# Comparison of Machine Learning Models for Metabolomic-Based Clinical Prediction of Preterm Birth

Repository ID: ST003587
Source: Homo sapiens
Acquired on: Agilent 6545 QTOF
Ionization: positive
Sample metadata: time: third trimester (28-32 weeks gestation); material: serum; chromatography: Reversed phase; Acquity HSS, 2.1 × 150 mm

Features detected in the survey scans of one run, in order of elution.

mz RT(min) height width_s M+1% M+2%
439.263 9.42 8.6e2 4 37 -
466.615 9.42 6.4e2 13 78 -
439.228 9.43 2.6e3 4 23 -
349.197 9.43 1.1e3 5 - -
330.211 9.43 6.4e2 11 - -
298.200 9.43 9.5e2 4 - -
483.255 9.43 7.1e2 9 - -
291.155 9.44 1.1e3 4 - -
315.191 9.44 6.6e2 7 - -
502.837 9.44 1.9e3 13 58 -
276.195 9.45 2.5e3 3 21 -
505.817 9.46 3.1e3 13 32 -
367.207 9.47 1.7e3 4 21 -
478.291 9.47 1.2e3 3 34 -
666.916 9.47 6.1e2 14 - -
485.145 9.47 1.2e3 4 - -
660.487 9.47 9.8e2 11 - -
265.108 9.47 8.3e2 4 - -
281.172 9.47 8.0e2 6 - -
451.939 9.48 6.8e2 10 - -
513.244 9.48 1.8e3 4 - -
337.103 9.49 2.6e3 3 19 -
325.176 9.49 1.0e3 7 - -
472.311 9.49 1.0e3 13 63 -
333.166 9.49 6.9e2 5 - -
480.824 9.50 2.3e3 12 51 -
644.903 9.50 1.0e3 13 - -
249.182 9.51 1.6e3 6 - -
359.218 9.52 1.7e3 5 24 -
644.401 9.52 1.6e3 11 - -
484.305 9.52 1.2e3 12 - -
370.111 9.52 8.4e2 4 - -
502.291 9.52 7.4e2 4 34 -
319.224 9.52 7.0e2 13 - -
641.923 9.52 6.8e2 12 62 -
317.171 9.53 3.2e3 4 - -
368.114 9.53 1.6e3 3 - -
346.132 9.53 1.5e3 3 - -
311.196 9.53 9.7e2 5 - -
332.137 9.53 6.2e2 3 - -
239.127 9.53 1.1e3 4 - -
288.632 9.53 9.6e2 4 55 -
348.129 9.53 8.2e2 4 - -
604.290 9.54 6.3e2 4 - -
287.631 9.54 6.1e2 5 - -
616.461 9.55 1.1e3 11 32 -
482.322 9.55 2.6e3 5 - -
260.638 9.56 8.7e2 5 42 -
504.304 9.56 1.1e3 4 - -
209.153 9.56 9.3e2 4 - -
899.589 9.56 8.2e2 14 46 -
389.264 9.56 6.7e2 6 - -
450.800 9.56 6.4e2 12 - -
568.337 9.57 8.6e2 4 36 -
458.811 9.58 2.5e3 12 49 -
357.277 9.58 9.4e2 4 - -
566.320 9.58 2.8e3 4 26 -
200.200 9.58 8.9e2 5 - -
291.646 9.59 2.5e3 4 28 -
450.297 9.59 1.1e3 12 - -
622.389 9.59 2.4e3 11 26 -
619.910 9.59 8.5e2 11 - -
600.375 9.61 3.4e3 12 59 -
622.890 9.61 1.4e3 11 43 -
597.897 9.61 1.2e3 11 67 -
347.160 9.61 1.1e3 5 - -
280.155 9.61 6.5e2 3 - -
168.578 9.62 2.3e3 4 21 -
341.126 9.62 8.0e2 4 - -
440.279 9.63 1.0e3 10 - -
257.174 9.63 8.6e2 5 - -
189.091 9.63 8.0e2 4 - -
271.136 9.63 1.1e3 7 - -
481.276 9.63 1.1e3 4 - -
572.435 9.64 1.2e3 10 - -
347.180 9.64 1.0e3 5 - -
515.313 9.64 6.0e2 9 68 -
500.273 9.65 3.1e3 3 21 -
258.623 9.65 2.6e3 3 39 -
282.623 9.65 8.1e2 4 40 -
313.096 9.65 7.5e2 4 - -
436.798 9.65 2.3e3 9 16 -
527.304 9.65 1.1e3 5 - -
485.309 9.65 8.6e2 7 43 -
335.217 9.65 7.8e2 4 - -
367.207 9.65 6.9e2 4 - -
548.273 9.66 9.0e2 4 - -
500.638 9.66 5.9e2 15 - -
270.623 9.67 1.5e3 3 - -
524.273 9.67 1.5e3 3 - -
437.300 9.67 1.2e3 11 - -
403.246 9.67 6.0e2 3 - -
578.363 9.68 4.1e3 14 59 -
423.197 9.68 9.6e2 3 - -
334.197 9.68 4.3e3 4 - -
140.067 9.68 3.2e3 2 - -
293.150 9.68 3.1e3 3 18 -
428.285 9.68 1.1e3 10 - -
855.563 9.69 1.9e3 10 - -
303.646 9.69 1.4e3 5 31 -
503.321 9.69 6.0e2 4 - -
627.297 9.69 3.3e3 5 - -
281.642 9.69 7.9e2 5 - -
575.884 9.70 1.5e3 14 24 -
294.206 9.70 1.2e3 5 - -
564.305 9.70 6.1e2 6 - -
288.633 9.70 4.0e3 6 42 -
287.632 9.70 1.9e3 6 27 -
287.129 9.70 1.9e3 5 28 -
621.280 9.70 1.2e3 6 - -
271.657 9.70 1.0e3 5 50 -
651.426 9.70 7.3e2 4 - -
801.986 9.71 3.9e3 3 80 -
558.292 9.71 1.4e3 4 - -
798.977 9.71 1.3e3 3 99 -
550.302 9.71 1.0e3 4 50 -
619.255 9.71 7.9e2 6 - -
856.566 9.71 7.3e2 11 - -
844.473 9.71 6.7e2 3 96 -
835.978 9.71 6.2e2 3 96 -
604.290 9.71 2.0e3 6 29 -
548.297 9.71 1.5e3 4 66 -
546.794 9.71 9.5e2 4 108 -
483.246 9.71 7.4e2 5 - -
289.631 9.72 2.0e3 5 - -
607.400 9.72 1.2e3 4 26 -
567.370 9.72 1.0e3 5 48 -
813.985 9.73 1.8e3 3 111 -
200.200 9.73 1.8e3 4 - -
563.310 9.73 9.6e2 5 59 -
560.296 9.73 8.3e2 4 51 -
810.976 9.73 7.9e2 3 89 -
551.312 9.73 4.0e3 4 55 -
559.295 9.73 9.1e2 4 - -
825.985 9.73 7.3e2 4 82 -
255.192 9.74 3.8e3 7 12 -
563.374 9.74 1.9e3 4 27 -
576.386 9.74 1.0e3 13 - -
811.537 9.74 3.9e3 10 35 9
634.306 9.74 9.3e2 4 30 -
545.860 9.74 6.1e2 12 - -
972.575 9.75 9.6e2 3 52 -
415.287 9.75 7.5e2 13 - -
806.581 9.75 7.5e2 8 45 -
519.348 9.75 2.9e3 4 - -
300.632 9.75 1.3e3 5 35 -
628.297 9.75 9.2e2 7 27 -
475.322 9.76 4.6e3 4 22 -
341.207 9.76 1.0e3 5 - -
406.272 9.76 8.8e2 11 - -
514.393 9.76 8.1e2 4 - -
470.367 9.76 7.9e2 4 - -
651.297 9.76 6.2e2 4 44 -
140.068 9.77 2.9e3 4 - -
554.373 9.77 1.2e3 14 - -
414.785 9.77 2.0e3 12 - -
426.340 9.77 8.0e2 4 - -
497.270 9.77 7.8e2 6 - -
382.315 9.77 6.7e2 4 - -
219.195 9.79 2.9e3 4 16 -
553.871 9.79 2.1e3 12 - -
236.221 9.79 1.3e3 4 - -
485.962 9.79 6.9e2 10 80 -
314.340 9.79 8.3e2 8 - -
325.176 9.80 7.6e2 4 - -
149.023 9.80 6.1e2 4 - -
471.287 9.80 1.2e3 10 - -
528.408 9.80 9.0e2 9 31 -
327.212 9.80 7.5e2 4 - -
353.229 9.80 6.3e2 3 - -
273.109 9.81 3.5e3 5 15 -
454.291 9.81 2.3e3 4 31 -
495.254 9.81 6.6e2 5 - -
557.352 9.81 1.3e3 12 - -
476.273 9.81 7.7e2 3 - -
523.847 9.81 6.6e2 13 38 -
333.202 9.82 4.1e3 4 - -
311.220 9.82 9.0e2 5 - -
396.252 9.82 6.9e2 10 - -
531.858 9.82 2.9e3 12 56 -
363.176 9.82 1.1e3 5 - -
347.160 9.83 1.1e3 5 - -
471.621 9.83 6.7e2 10 59 -
695.436 9.84 1.0e3 12 64 -
762.555 9.84 8.8e2 10 38 -
70.493 9.84 6.3e2 23 - -
437.192 9.84 2.7e3 5 22 -
202.590 9.84 2.4e3 4 22 -
179.588 9.84 1.2e3 3 - -
372.345 9.84 1.2e3 5 - -
392.772 9.84 7.7e2 11 44 -
415.169 9.84 6.9e2 3 - -
670.944 9.84 6.3e2 15 - -
223.103 9.84 6.1e2 3 - -
347.181 9.85 2.3e3 5 - -
391.163 9.85 1.9e3 4 20 -
456.946 9.85 6.1e2 13 - -
395.751 9.86 2.5e3 12 - -
311.197 9.86 1.9e3 4 - -
379.207 9.86 1.8e3 4 - -
